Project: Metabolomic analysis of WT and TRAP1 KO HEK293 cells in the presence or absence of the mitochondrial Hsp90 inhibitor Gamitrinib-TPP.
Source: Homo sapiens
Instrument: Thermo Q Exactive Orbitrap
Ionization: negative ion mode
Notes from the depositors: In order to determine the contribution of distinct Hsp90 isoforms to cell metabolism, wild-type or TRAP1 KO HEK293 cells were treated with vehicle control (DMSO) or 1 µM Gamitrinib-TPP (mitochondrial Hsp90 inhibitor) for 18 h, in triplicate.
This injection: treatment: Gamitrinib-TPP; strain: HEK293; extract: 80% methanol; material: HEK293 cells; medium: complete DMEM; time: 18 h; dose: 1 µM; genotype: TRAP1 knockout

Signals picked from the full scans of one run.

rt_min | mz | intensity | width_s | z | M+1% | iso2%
15.71 | 128.072 | 2.3e4 | 12 | - | - | -
15.73 | 426.890 | 1.5e5 | 50 | - | - | -
15.73 | 235.913 | 1.2e5 | 62 | - | - | -
15.73 | 314.888 | 7.7e4 | 47 | - | - | -
15.73 | 176.951 | 6.4e4 | 85 | - | - | -
15.73 | 349.912 | 6.2e4 | 54 | - | - | -
15.73 | 162.956 | 5.8e4 | 45 | - | - | -
15.73 | 347.919 | 4.0e4 | 43 | - | - | -
15.76 | 78.959 | 2.5e5 | 8 | - | - | -
15.76 | 313.891 | 1.2e5 | 53 | - | - | -
15.76 | 236.911 | 7.5e4 | 55 | - | - | -
15.76 | 124.007 | 7.0e4 | 18 | - | - | -
15.76 | 174.939 | 3.4e4 | 16 | - | - | -
15.76 | 122.033 | 2.4e4 | 25 | - | - | -
15.76 | 173.057 | 2.3e4 | 17 | - | - | -
15.78 | 166.054 | 3.4e4 | 251 | - | - | -
15.78 | 119.039 | 2.5e4 | 16 | - | - | -
15.80 | 137.941 | 2.2e5 | 55 | - | - | -
15.80 | 350.909 | 4.0e4 | 62 | - | - | -
15.80 | 110.940 | 3.8e4 | 55 | - | - | -
15.80 | 98.044 | 3.3e4 | 233 | - | - | -
15.80 | 202.943 | 3.3e4 | 57 | - | - | -
15.80 | 139.938 | 2.9e4 | 46 | - | - | -
15.80 | 183.103 | 2.7e4 | 21 | - | - | -
15.80 | 82.030 | 2.7e4 | 16 | - | - | -
15.80 | 402.917 | 2.5e4 | 71 | - | - | -
15.82 | 428.887 | 2.6e4 | 11 | - | - | -
15.84 | 442.017 | 1.0e5 | 22 | - | - | -
15.84 | 543.966 | 6.7e4 | 20 | - | - | -
15.84 | 391.868 | 3.3e4 | 33 | - | - | -
15.84 | 236.918 | 2.8e4 | 41 | - | - | -
15.84 | 89.022 | 2.6e4 | 50 | - | - | -
15.84 | 128.031 | 2.3e4 | 171 | - | - | -
15.87 | 95.976 | 1.5e5 | 122 | - | - | -
15.87 | 301.484 | 1.2e5 | 22 | 2 | 28 | -
15.87 | 305.045 | 9.0e4 | 16 | - | - | -
15.87 | 294.881 | 8.1e4 | 58 | - | - | -
15.87 | 184.938 | 7.0e4 | 61 | - | - | -
15.87 | 254.929 | 6.6e4 | 53 | - | - | -
15.87 | 278.932 | 5.3e4 | 250 | - | - | -
15.87 | 356.910 | 3.7e4 | 239 | - | - | -
15.87 | 179.976 | 2.5e4 | 28 | - | - | -
15.89 | 271.473 | 1.5e5 | 21 | 2 | 26 | -
15.89 | 603.977 | 4.5e4 | 20 | - | - | -
15.89 | 200.955 | 4.1e4 | 200 | - | - | -
15.89 | 396.865 | 3.4e4 | 34 | - | - | -
15.91 | 282.958 | 1.7e5 | 246 | - | - | -
15.91 | 169.098 | 7.8e4 | 253 | - | - | -
15.91 | 565.950 | 3.4e4 | 21 | - | - | -
15.91 | 154.026 | 3.1e4 | 96 | - | - | -
15.93 | 474.843 | 2.8e4 | 34 | - | - | -
15.93 | 412.887 | 2.5e4 | 22 | - | - | -
15.93 | 342.895 | 2.5e4 | 61 | - | - | -
15.93 | 340.924 | 2.4e4 | 16 | - | - | -
15.95 | 119.039 | 2.5e4 | 13 | - | - | -
15.95 | 119.032 | 2.5e4 | 14 | - | - | -
15.98 | 141.013 | 4.3e4 | 53 | - | - | -
15.98 | 191.011 | 4.0e4 | 32 | - | - | -
15.98 | 186.518 | 3.9e4 | 61 | - | - | -
15.98 | 141.022 | 2.9e4 | 17 | - | - | -
15.98 | 312.856 | 2.5e4 | 16 | - | - | -
15.98 | 411.090 | 2.4e4 | 17 | - | - | -
16.00 | 274.873 | 2.0e5 | 32 | - | - | -
16.00 | 141.011 | 4.3e4 | 77 | - | - | -
16.00 | 404.131 | 3.4e4 | 13 | - | - | -
16.00 | 488.906 | 2.5e4 | 9 | - | - | -
16.02 | 380.935 | 5.6e4 | 152 | - | - | -
16.02 | 236.871 | 4.3e4 | 32 | - | - | -
16.02 | 414.876 | 3.3e4 | 50 | - | - | -
16.04 | 237.871 | 8.8e4 | 36 | - | - | -
16.04 | 390.116 | 5.3e4 | 14 | - | - | -
16.04 | 194.896 | 4.6e4 | 77 | - | - | -
16.04 | 197.895 | 4.0e4 | 37 | - | - | -
16.04 | 159.894 | 3.5e4 | 26 | - | - | -
16.06 | 194.902 | 1.0e5 | 29 | - | - | -
16.06 | 352.849 | 5.4e4 | 26 | - | - | -
16.06 | 414.888 | 3.9e4 | 21 | - | - | -
16.06 | 114.936 | 3.8e4 | 97 | - | - | -
16.06 | 275.872 | 3.5e4 | 30 | - | - | -
16.06 | 194.915 | 3.3e4 | 12 | - | - | -
16.06 | 197.903 | 3.0e4 | 45 | - | - | -
16.06 | 71.014 | 2.7e4 | 186 | - | - | -
16.06 | 119.039 | 2.6e4 | 12 | - | - | -
16.06 | 162.031 | 2.5e4 | 12 | - | - | -
16.06 | 229.954 | 2.4e4 | 39 | - | - | -
16.08 | 78.959 | 2.1e5 | 89 | - | - | -
16.08 | 234.872 | 6.6e4 | 41 | - | - | -
16.08 | 408.892 | 5.4e4 | 155 | - | - | -
16.08 | 239.872 | 5.0e4 | 32 | - | - | -
16.08 | 318.848 | 3.5e4 | 37 | - | - | -
16.08 | 134.895 | 3.4e4 | 50 | - | - | -
16.11 | 238.870 | 8.1e4 | 41 | - | - | -
16.11 | 160.893 | 3.4e4 | 25 | - | - | -
16.11 | 156.895 | 2.7e4 | 32 | - | - | -
16.11 | 164.896 | 2.4e4 | 14 | - | - | -
16.13 | 242.873 | 4.2e4 | 42 | - | - | -
16.13 | 161.036 | 2.4e4 | 33 | - | - | -
16.13 | 316.848 | 2.4e4 | 22 | - | - | -
16.15 | 579.030 | 2.8e5 | 16 | 1 | 19 | -
16.15 | 289.010 | 1.3e5 | 16 | - | - | -
